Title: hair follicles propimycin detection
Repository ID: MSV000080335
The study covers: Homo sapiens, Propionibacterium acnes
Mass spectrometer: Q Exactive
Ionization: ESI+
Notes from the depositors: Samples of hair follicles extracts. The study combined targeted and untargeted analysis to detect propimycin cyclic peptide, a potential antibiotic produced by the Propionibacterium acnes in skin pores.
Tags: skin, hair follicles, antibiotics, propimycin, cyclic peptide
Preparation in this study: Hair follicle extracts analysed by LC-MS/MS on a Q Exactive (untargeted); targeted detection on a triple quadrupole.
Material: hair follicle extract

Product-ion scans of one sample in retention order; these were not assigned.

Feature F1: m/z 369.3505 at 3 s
147.1169 / 100
161.1325 / 86
109.1012 / 79
95.0856 / 78
135.1169 / 66
81.0700 / 57
175.1507 / 40
83.0856 / 35
123.1168 / 32
105.0711 / 28
97.1013 / 28
111.1168 / 28
149.1344 / 28
133.1030 / 27
107.0855 / 27
121.1012 / 27
119.0856 / 26
215.1831 / 26
85.1014 / 25
189.1637 / 21
243.2147 / 19
287.2736 / 19
203.1798 / 18
259.2459 / 17
233.2300 / 14
93.0709 / 14
148.1220 / 14
201.1667 / 14
137.1341 / 12
162.1382 / 12
229.1987 / 11
257.2300 / 11
217.1992 / 11
159.1188 / 11
193.1974 / 10
110.1053 / 9

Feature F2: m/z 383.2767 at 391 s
383.2770 / 100
81.0701 / 2
95.0855 / 1
343.2223 / 1
85.0286 / 1
109.1012 / 1
83.0857 / 1
135.1169 / 1
123.1183 / 1
296.2942 / 1
121.1011 / 1
97.1012 / 1

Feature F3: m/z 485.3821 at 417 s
485.3817 / 100
89.0597 / 1
133.0861 / 1
81.0709 / 1

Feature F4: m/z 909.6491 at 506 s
909.6483 / 100
281.2468 / 2
89.0605 / 2
184.0755 / 1
133.0873 / 1
